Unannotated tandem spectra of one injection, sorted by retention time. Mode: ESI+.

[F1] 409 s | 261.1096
MAIN PEAKS: 90.9767; 261.1091 | OTHER PEAKS: 57.0170; 63.9390; 97.9347; 151.9356; 155.8037; 170.8513; 204.1057; 215.1455; 237.9099; 244.1033

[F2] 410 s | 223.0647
MAIN PEAKS: 58.0656; 113.9636; 119.0492; 135.0438; 141.9592; 149.0234; 155.9755; 156.9828; 159.9690; 163.0747; 164.0813; 176.9807; 177.9564; 178.1228; 181.1219; 181.9855; 194.9920; 199.9964; 200.9721 | OTHER PEAKS: 131.9740; 159.9477; 174.9934

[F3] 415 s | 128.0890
MAIN PEAKS: 62.9901; 77.0419; 81.0004; 93.0367; 105.0731 | OTHER PEAKS: 59.0316; 61.0109; 75.0263; 78.0415; 78.9849; 79.0212; 87.0625; 94.0353; 95.0160; 95.0524; 96.9952; 100.0577; 106.0722; 106.0768; 109.0316; 111.0474; 121.0680; 123.0837; 128.0891

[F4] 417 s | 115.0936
MAIN PEAKS: 62.9901; 77.0420; 81.0004; 93.0367; 96.9952; 105.0731 | OTHER PEAKS: 59.0316; 61.0109; 71.0294; 72.0282; 75.0264; 77.0057; 78.0415; 78.0454; 78.9848; 79.0212; 80.0345; 87.0625; 94.0355; 95.0159; 95.0524; 100.0576; 109.0316; 111.0473

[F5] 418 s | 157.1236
MAIN PEAKS: 77.0420; 105.0731; 133.1043 | OTHER PEAKS: 59.0316; 62.9901; 75.0263; 81.0004; 87.0625; 93.0367; 106.0725; 106.0769; 107.0698; 115.0937; 121.0680; 134.1070; 135.1007

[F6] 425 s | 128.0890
MAIN PEAKS: 62.9901; 77.0420; 81.0005; 93.0367; 96.9952; 105.0731 | OTHER PEAKS: 59.0316; 61.0109; 75.0264; 78.0415; 78.9848; 79.0212; 87.0625; 95.0159; 95.0523; 100.0577; 106.0724; 106.0770; 109.0317; 121.0679; 123.0836; 128.0892

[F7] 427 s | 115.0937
MAIN PEAKS: 62.9901; 75.0263; 77.0419; 81.0004; 93.0367; 96.9952; 105.0731 | OTHER PEAKS: 59.0316; 61.0108; 71.0294; 72.0281; 78.0414; 78.0454; 78.9848; 79.0212; 87.0625; 94.0355; 95.0159; 95.0523; 100.0577; 109.0316; 111.0472

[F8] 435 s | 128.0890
MAIN PEAKS: 62.9902; 77.0420; 81.0004; 93.0367; 96.9953; 105.0731 | OTHER PEAKS: 59.0316; 61.0109; 75.0264; 78.0415; 78.9849; 79.0213; 85.0397; 86.9557; 86.9642; 87.0626; 94.0361; 95.0157; 95.0524; 100.0578; 106.0723; 106.0770; 109.0315; 111.0554; 121.0678; 123.0836; 128.0892

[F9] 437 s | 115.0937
MAIN PEAKS: 62.9901; 71.0294; 77.0420; 81.0005; 93.0367; 96.9953; 105.0731 | OTHER PEAKS: 56.9653; 59.0316; 59.0608; 61.0109; 69.0703; 72.0282; 72.0810; 72.9373; 73.0763; 74.9379; 75.0264; 78.0415; 78.0455; 78.9847; 79.0212; 80.0346; 87.0627; 91.9997; 94.0363; 95.0159; 95.0525; 100.0577; 109.0316; 111.0473; 115.0948

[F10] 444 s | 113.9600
MAIN PEAKS: 71.0294; 72.9374; 80.0346; 90.9478; 96.0809 | OTHER PEAKS: 59.0609; 62.0243; 67.0546; 69.0703; 70.0657; 73.0764; 77.0418; 79.0545; 81.9962; 90.0010; 91.0010; 91.0576; 93.0367; 97.0646; 99.0060; 100.0060; 100.0244; 105.0731; 108.9582; 113.9636

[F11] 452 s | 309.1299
MAIN PEAKS: 59.0496; 309.1302 | OTHER PEAKS: 265.2228; 286.9200

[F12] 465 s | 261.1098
MAIN PEAKS: 53.9192; 64.0164; 69.9103; 90.9769; 112.1337; 113.0602; 115.9730; 237.9086; 261.1070

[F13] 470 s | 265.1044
MAIN PEAKS: 59.0609; 265.1045 | OTHER PEAKS: 59.0497; 81.0704; 87.0441; 165.1145; 206.1402; 207.1249; 247.1329

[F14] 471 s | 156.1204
MAIN PEAKS: 105.0731; 113.9637; 133.1044 | OTHER PEAKS: 53.9396; 56.9653; 58.0656; 59.0316; 72.9374; 74.9311; 74.9378; 75.0264; 77.0419; 81.0005; 87.0625; 90.9477; 93.0366; 106.0726; 115.0939; 115.9641; 121.0678; 123.0836; 126.9554; 128.0890; 131.9744; 133.9749

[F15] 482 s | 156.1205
MAIN PEAKS: 105.0731; 113.9637; 133.1044 | OTHER PEAKS: 56.9655; 58.0656; 62.9904; 72.9374; 74.9315; 74.9381; 77.0419; 87.0626; 90.9482; 93.0366; 95.0860; 96.9951; 97.0764; 114.9673; 115.0944; 115.9640; 121.0684; 123.0839; 131.9741; 133.9753; 150.9696

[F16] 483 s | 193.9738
MAIN PEAKS: 58.0656; 116.9681; 135.0442 | OTHER PEAKS: 58.9608; 107.0494; 107.9597; 141.9704; 142.9784; 149.0595; 170.9729

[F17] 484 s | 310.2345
MAIN PEAKS: 310.2351 | OTHER PEAKS: 59.0497; 60.0525; 74.0969; 97.0643; 109.1022; 209.1517; 255.0833; 275.1973

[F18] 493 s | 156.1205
MAIN PEAKS: 105.0731; 113.9638; 115.9643; 133.1044 | OTHER PEAKS: 53.9397; 58.0656; 62.9903; 72.9374; 74.9312; 74.9376; 75.0262; 77.0420; 84.9600; 87.0625; 90.9477; 93.0368; 95.0856; 106.0726; 114.9660; 115.0940; 121.0683; 123.0836; 126.9558; 131.9743; 132.9586; 132.9758; 133.9746; 134.1075; 144.9654; 156.1215

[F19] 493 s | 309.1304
MAIN PEAKS: 59.0497; 309.1307 | OTHER PEAKS: 117.0910; 159.0283; 230.2884

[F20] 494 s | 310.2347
MAIN PEAKS: 59.0496; 310.2353

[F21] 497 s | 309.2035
MAIN PEAKS: 59.0496; 286.9234; 309.2030 | OTHER PEAKS: 52.0546; 78.9320; 85.1092; 151.8628; 175.1479; 210.7591; 234.0084

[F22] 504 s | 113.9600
MAIN PEAKS: 71.0294; 72.9374; 80.0346; 90.9477 | OTHER PEAKS: 59.0608; 62.0242; 69.0703; 72.0812; 79.0545; 81.0146; 90.0008; 90.0200; 91.0009; 91.0573; 91.9998; 96.0808; 97.0648; 99.0059; 100.0059; 100.0245; 108.9584; 113.9637

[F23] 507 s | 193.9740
MAIN PEAKS: 58.0656; 135.0441 | OTHER PEAKS: 58.9609; 107.0490; 107.9603; 116.9679; 141.9706; 142.9778; 170.9733

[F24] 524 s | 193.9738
MAIN PEAKS: 58.0656; 135.0441 | OTHER PEAKS: 58.9609; 107.0491; 116.9679; 117.9976; 141.9704; 170.9733

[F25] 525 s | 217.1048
MAIN PEAKS: 80.9480; 123.0235; 217.1043 | OTHER PEAKS: 90.9774; 111.0446; 134.1071; 157.0264; 195.8151

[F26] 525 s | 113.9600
MAIN PEAKS: 71.0294; 72.9374; 80.0346; 90.9478; 91.0010 | OTHER PEAKS: 62.0242; 69.0704; 73.0763; 79.0544; 81.9959; 90.0008; 90.0195; 91.0574; 91.9997; 96.0809; 97.0648; 99.0062; 100.0242; 108.9587; 113.9639

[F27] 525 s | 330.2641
MAIN PEAKS: 98.9842; 158.9646; 176.9900 | OTHER PEAKS: 84.0010; 96.9955; 123.0053; 124.0876; 211.1159; 312.3260

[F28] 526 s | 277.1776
MAIN PEAKS: 99.9869; 213.9228; 277.1767 | OTHER PEAKS: 57.0703; 117.9974; 149.0239; 211.9832

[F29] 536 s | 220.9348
MAIN PEAKS: 90.9767; 161.0965; 174.9856 | OTHER PEAKS: 126.9663; 158.8236; 161.0602; 192.2384

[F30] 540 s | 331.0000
MAIN PEAKS: 98.9843; 176.9896 | OTHER PEAKS: 62.8923; 94.1288; 118.8603; 174.9926; 207.1232; 296.1748; 303.7947

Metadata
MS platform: Q-Exactive plus
Sample: run type: blank
Study: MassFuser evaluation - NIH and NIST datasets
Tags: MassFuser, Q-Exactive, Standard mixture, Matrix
